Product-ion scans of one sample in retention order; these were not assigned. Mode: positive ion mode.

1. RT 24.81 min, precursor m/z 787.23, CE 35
[317.09,0.55]
[463.17,0.11]
[479.02,1.00]
[624.94,0.47]
[640.92,0.43]

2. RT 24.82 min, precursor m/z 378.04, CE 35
[309.97,1.00]

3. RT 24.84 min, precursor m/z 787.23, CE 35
[317.09,0.55]
[359.18,0.03]
[463.19,0.11]
[479.02,1.00]
[624.93,0.50]
[640.94,0.41]
[769.11,0.03]

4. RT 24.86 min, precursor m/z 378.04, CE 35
[309.96,1.00]

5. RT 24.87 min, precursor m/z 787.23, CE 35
[317.09,0.57]
[463.09,0.11]
[479.03,1.00]
[624.95,0.45]
[640.94,0.44]
[768.12,0.03]
[769.17,0.05]

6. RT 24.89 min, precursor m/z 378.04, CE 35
[309.99,1.00]

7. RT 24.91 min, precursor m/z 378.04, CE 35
[309.97,1.00]

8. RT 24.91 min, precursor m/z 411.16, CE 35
[203.13,0.07]
[231.20,0.08]
[249.16,1.00]
[291.20,0.14]
[321.18,0.05]
[353.21,0.31]
[393.28,0.10]

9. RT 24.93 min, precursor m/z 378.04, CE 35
[309.94,1.00]

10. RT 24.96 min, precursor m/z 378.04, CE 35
[309.96,1.00]

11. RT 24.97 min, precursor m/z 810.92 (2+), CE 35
[648.23,0.14]
[649.26,0.04]
[665.87,0.10]
[666.49,0.05]
[679.80,0.32]
[680.47,0.27]
[722.38,0.08]
[723.10,0.06]
[727.69,0.06]
[736.56,1.00]
[737.52,0.07]
[788.10,0.18]
[793.17,0.08]
[994.47,0.05]
[1065.49,0.08]
[1066.44,0.04]
[1164.53,0.18]
[1165.57,0.09]
[1221.57,0.07]
[1222.58,0.05]

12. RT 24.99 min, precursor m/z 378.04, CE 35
[310.00,1.00]

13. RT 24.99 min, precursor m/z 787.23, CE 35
[317.12,0.55]
[427.20,0.03]
[463.07,0.09]
[479.12,1.00]
[624.93,0.31]
[640.89,0.47]

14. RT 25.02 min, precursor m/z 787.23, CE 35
[317.08,0.58]
[427.19,0.03]
[463.06,0.09]
[479.03,1.00]
[624.93,0.29]
[640.89,0.47]

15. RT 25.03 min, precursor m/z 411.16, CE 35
[185.11,0.05]
[249.11,1.00]
[291.16,0.19]
[321.15,0.04]
[351.23,0.07]
[393.25,0.04]

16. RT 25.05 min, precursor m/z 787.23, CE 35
[317.09,0.55]
[463.20,0.09]
[479.03,1.00]
[624.92,0.31]
[640.94,0.49]

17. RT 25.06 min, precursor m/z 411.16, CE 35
[185.17,0.03]
[249.14,1.00]
[291.24,0.21]
[321.19,0.05]
[351.21,0.06]

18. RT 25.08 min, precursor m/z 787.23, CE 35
[317.10,0.55]
[359.22,0.03]
[463.12,0.09]
[479.02,1.00]
[624.93,0.29]
[640.92,0.53]

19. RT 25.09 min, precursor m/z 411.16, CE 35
[185.10,0.03]
[249.20,1.00]
[291.21,0.15]
[321.33,0.05]
[351.18,0.06]
[393.21,0.04]

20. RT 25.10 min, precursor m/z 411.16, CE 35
[249.10,1.00]
[291.19,0.16]
[321.24,0.04]
[351.15,0.05]

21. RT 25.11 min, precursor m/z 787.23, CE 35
[317.11,0.57]
[463.11,0.08]
[479.05,1.00]
[625.04,0.32]
[640.91,0.50]

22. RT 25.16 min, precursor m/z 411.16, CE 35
[249.13,1.00]
[291.11,0.15]
[321.11,0.06]
[351.23,0.08]

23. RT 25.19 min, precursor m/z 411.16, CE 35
[185.15,0.04]
[249.13,1.00]
[291.20,0.12]
[321.26,0.03]
[351.21,0.04]

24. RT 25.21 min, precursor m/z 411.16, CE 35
[185.06,0.06]
[249.18,1.00]
[291.13,0.13]
[321.21,0.07]
[351.31,0.07]

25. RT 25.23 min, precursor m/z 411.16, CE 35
[249.14,1.00]
[291.18,0.15]
[321.30,0.06]
[351.14,0.07]

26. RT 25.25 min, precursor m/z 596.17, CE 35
[457.12,0.30]
[458.12,0.33]
[475.14,0.12]
[476.23,0.10]
[482.15,0.04]
[499.16,0.04]
[500.23,0.07]
[511.15,0.07]
[512.09,0.12]
[523.15,0.03]
[524.21,0.06]
[529.05,0.11]
[530.10,0.17]
[541.14,0.05]
[542.20,0.11]
[559.14,0.19]
[560.12,0.29]
[577.13,0.73]
[578.11,1.00]

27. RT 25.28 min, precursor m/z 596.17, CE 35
[457.11,0.34]
[458.15,0.36]
[475.13,0.12]
[476.13,0.12]
[482.14,0.03]
[499.14,0.05]
[500.14,0.06]
[511.13,0.09]
[512.17,0.13]
[523.15,0.03]
[524.16,0.05]
[529.09,0.13]
[530.18,0.17]
[541.16,0.06]
[542.23,0.09]
[559.16,0.21]
[560.16,0.31]
[577.13,0.84]
[578.12,1.00]

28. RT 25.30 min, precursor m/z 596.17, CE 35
[457.15,0.31]
[458.14,0.36]
[475.17,0.11]
[476.15,0.11]
[482.27,0.04]
[499.17,0.05]
[500.22,0.07]
[511.13,0.08]
[512.18,0.13]
[523.14,0.04]
[524.23,0.06]
[529.10,0.11]
[530.10,0.16]
[541.11,0.06]
[542.13,0.10]
[559.13,0.19]
[560.13,0.29]
[577.14,0.76]
[578.11,1.00]

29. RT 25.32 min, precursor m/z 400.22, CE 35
[127.07,0.04]
[144.98,0.08]
[163.01,0.21]
[216.89,0.06]
[241.07,0.06]
[250.84,0.53]
[258.96,0.43]
[276.87,0.14]
[294.90,1.00]
[346.64,0.05]
[382.18,0.04]
[382.81,0.15]

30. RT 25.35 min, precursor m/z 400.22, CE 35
[127.09,0.03]
[145.07,0.09]
[162.96,0.22]
[216.95,0.06]
[241.15,0.05]
[250.40,0.09]
[251.03,0.45]
[258.96,0.47]
[277.06,0.12]
[294.91,1.00]
[346.82,0.04]
[382.86,0.18]

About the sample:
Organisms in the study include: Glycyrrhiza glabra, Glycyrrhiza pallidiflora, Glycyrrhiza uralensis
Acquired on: LTQ-FT (Thermo Fisher Scientific)
Sample: tissue: leaf; isolate: KDRI2022_SE34_GP0001; organism: Glycyrrhiza pallidiflora
Dataset: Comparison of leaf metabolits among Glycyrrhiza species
